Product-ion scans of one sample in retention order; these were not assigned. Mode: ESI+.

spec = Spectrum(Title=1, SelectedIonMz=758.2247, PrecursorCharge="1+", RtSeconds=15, mz_array=[73.0477,91.0582,91.9293,91.9497,149.0450,160.0561,167.0557,184.0743,225.0437,239.0953,281.0521,285.0125,299.0625,300.0641,344.9771,359.0284,415.0360,429.0849,503.1088,573.8334], intensity_array=[446,612,64,51,249,51,505,513,339,246,108,65,999,78,232,379,91,76,198,67])

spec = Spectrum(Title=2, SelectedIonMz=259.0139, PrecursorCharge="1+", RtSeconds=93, mz_array=[59.0613,74.9318,76.9288,91.9297,92.9422,98.9760,106.0664,113.0003,113.0607,115.9582,116.9865,117.0106,117.9549,133.9685,134.9973,135.9655,140.0020,141.0007,158.0129,176.0234,198.1858,199.0373,199.1890,218.1548,259.0140], intensity_array=[44,407,189,69,42,624,63,48,45,177,404,156,41,216,178,80,48,66,60,231,999,103,154,207,80])

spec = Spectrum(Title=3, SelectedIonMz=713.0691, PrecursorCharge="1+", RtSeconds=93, mz_array=[71.0380,73.0350,88.0644,90.0614,91.9314,177.0439,179.0410,181.0387,232.0447,283.0510,285.0479,287.0451,289.0406,336.0542,338.0513,340.0477,342.0452,391.0544,393.0497,446.0558], intensity_array=[229,43,246,111,106,941,999,270,61,391,792,476,48,144,736,620,120,67,107,56])

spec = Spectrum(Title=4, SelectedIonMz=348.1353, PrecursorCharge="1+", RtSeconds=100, mz_array=[59.0613,88.1129,89.1161], intensity_array=[628,999,44])

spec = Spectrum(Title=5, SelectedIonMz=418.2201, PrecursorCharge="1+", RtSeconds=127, mz_array=[119.0862,120.0894,121.0927], intensity_array=[999,714,187])

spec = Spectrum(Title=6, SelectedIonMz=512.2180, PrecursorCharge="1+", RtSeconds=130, mz_array=[55.0219,83.0499,113.0004,127.0159,165.0315,181.0264,189.0316,195.0421,196.0456,245.0941,313.1205,369.1833,439.1292,440.1328,495.1920,496.1955], intensity_array=[41,413,103,56,139,140,142,999,44,49,81,74,297,41,899,159])

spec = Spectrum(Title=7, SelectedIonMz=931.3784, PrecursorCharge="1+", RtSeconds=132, mz_array=[437.1947,517.1743,518.1781], intensity_array=[110,999,130])

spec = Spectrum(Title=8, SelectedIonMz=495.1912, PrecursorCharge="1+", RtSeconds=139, mz_array=[83.0500,113.0006,165.0317,181.0264,189.0318,195.0424,196.0456,245.0937,313.1216,439.1295,440.1339,495.1922], intensity_array=[458,161,184,79,211,999,46,60,54,311,46,556])

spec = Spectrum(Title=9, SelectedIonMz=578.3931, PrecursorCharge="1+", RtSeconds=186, mz_array=[86.0972,104.1077,125.0002,184.0739,520.3414,521.3470], intensity_array=[140,41,66,999,237,51])

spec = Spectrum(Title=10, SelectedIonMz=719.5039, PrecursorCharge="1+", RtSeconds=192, mz_array=[59.0614,91.9296,719.5055], intensity_array=[999,106,107])

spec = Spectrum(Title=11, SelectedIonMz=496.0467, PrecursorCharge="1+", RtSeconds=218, mz_array=[86.0972,125.0003,184.0738], intensity_array=[163,82,999])

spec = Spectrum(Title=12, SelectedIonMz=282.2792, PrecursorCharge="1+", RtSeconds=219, mz_array=[56.0506,67.0553,69.0708,81.0706,83.0862,89.0605,91.9324,95.0863,97.1024,151.0284,252.2699,264.2714,282.2757], intensity_array=[60,72,84,93,73,96,85,60,55,102,84,67,999])

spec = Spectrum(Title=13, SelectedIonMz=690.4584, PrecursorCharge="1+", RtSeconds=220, mz_array=[57.0707,89.0604,203.1069,259.1698,260.1724,673.2735], intensity_array=[58,46,186,999,109,50])

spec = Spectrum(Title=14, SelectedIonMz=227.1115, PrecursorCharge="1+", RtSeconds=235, mz_array=[84.9605,102.9710,125.9868,143.9973,162.0077,163.0292,184.0994], intensity_array=[999,135,148,182,44,43,70])

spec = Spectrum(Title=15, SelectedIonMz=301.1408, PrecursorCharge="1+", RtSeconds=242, mz_array=[59.0614,81.0711,91.9278,91.9337,102.0919,106.0657,123.1173,135.0328,283.1739,283.2833,284.2866,301.1441], intensity_array=[41,44,90,175,61,252,47,43,50,999,170,762])

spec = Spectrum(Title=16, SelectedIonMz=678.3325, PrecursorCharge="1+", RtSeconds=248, mz_array=[57.0709,83.0500,91.0550,141.0701,147.1172,175.0158,239.0473,337.0243,338.0275,393.0871,469.1187,525.1818,526.1850,581.2442,582.2479,637.3069,638.3104], intensity_array=[161,262,43,41,249,41,95,585,41,277,134,455,88,750,166,999,258])

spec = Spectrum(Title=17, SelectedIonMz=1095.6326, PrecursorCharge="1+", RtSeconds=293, mz_array=[86.0973,91.9337,104.1076,184.0740,427.3039,428.3078,546.3526,691.3161,692.3138], intensity_array=[43,134,239,117,999,159,43,469,84])

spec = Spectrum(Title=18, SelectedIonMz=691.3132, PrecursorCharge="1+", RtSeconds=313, mz_array=[59.0612,76.9371,76.9838,91.9290,91.9341,184.0737,189.0334,195.0422,200.9898,229.8555,331.0859,378.2729,379.2655,453.3012,631.1972,632.1819,634.2375,691.3103], intensity_array=[117,22,24,46,45,102,25,41,52,27,33,29,48,145,45,38,32,999])

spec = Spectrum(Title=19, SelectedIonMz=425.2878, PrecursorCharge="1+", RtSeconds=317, mz_array=[88.1128,89.1162,425.2882], intensity_array=[633,56,999])

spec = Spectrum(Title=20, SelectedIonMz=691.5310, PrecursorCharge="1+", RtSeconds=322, mz_array=[54.9840,59.0613,59.0638,76.9491,91.9293,91.9342,123.0017,177.0110,232.9142,301.1438,413.2654,453.2998,639.2231,671.5905,691.5320], intensity_array=[22,123,19,22,52,39,22,27,26,42,159,38,26,27,999])

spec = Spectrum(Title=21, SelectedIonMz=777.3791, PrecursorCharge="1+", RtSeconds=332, mz_array=[59.0613,88.1129,89.1161], intensity_array=[266,999,109])

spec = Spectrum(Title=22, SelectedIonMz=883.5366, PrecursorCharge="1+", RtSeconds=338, mz_array=[83.0499,86.0974,91.9327,148.1124,163.1126,173.0834,184.0737,219.1753,441.2033,487.1627,616.0309,883.5474], intensity_array=[34,38,155,29,36,27,174,324,118,55,37,999])

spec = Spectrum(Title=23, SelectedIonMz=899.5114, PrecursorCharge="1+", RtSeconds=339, mz_array=[76.0506,88.1129,91.9339,137.0530,153.0044,170.0715,184.0740,186.0191,327.4072,354.9033,689.6818,789.1738,899.5094], intensity_array=[50,70,148,62,56,62,656,64,66,65,79,77,999])

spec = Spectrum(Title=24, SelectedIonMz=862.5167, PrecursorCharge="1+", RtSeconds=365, mz_array=[86.0972,125.0005,184.0740], intensity_array=[225,109,999])

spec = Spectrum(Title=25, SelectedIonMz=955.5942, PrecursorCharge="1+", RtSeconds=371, mz_array=[86.0974,125.0004,184.0741,219.1742,379.0932,398.8678,808.5765,955.5955], intensity_array=[221,72,999,84,43,40,43,845])

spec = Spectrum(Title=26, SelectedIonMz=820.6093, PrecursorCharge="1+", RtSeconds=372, mz_array=[86.0973,91.9281,91.9343,104.1076,125.0003,184.0741], intensity_array=[180,96,97,43,115,999])

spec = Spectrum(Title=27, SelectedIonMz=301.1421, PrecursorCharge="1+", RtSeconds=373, mz_array=[59.0612,76.9870,78.9182,91.9307,102.0924,106.0656,202.2004,301.1421], intensity_array=[15,10,11,23,16,59,12,999])

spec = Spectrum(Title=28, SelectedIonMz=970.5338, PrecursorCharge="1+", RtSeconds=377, mz_array=[86.0972,125.0005,184.0740,970.5328], intensity_array=[230,178,999,191])

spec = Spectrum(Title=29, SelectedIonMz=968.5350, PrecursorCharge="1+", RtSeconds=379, mz_array=[86.0973,91.9324,125.0006,184.0740,968.5347], intensity_array=[137,129,153,999,190])

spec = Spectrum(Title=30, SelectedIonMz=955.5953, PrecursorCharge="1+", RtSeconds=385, mz_array=[86.0974,91.9319,125.0003,184.0739,219.1756,369.2061,677.4094,955.5936], intensity_array=[147,34,57,620,113,44,42,999])

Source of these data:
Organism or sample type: Homo sapiens
Acquired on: Q-Exactive
Preparation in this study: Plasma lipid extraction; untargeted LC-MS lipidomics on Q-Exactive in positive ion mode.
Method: positive mode LC-MS, Q-Exactive
Material: plasma
Clinical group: normal control
Study: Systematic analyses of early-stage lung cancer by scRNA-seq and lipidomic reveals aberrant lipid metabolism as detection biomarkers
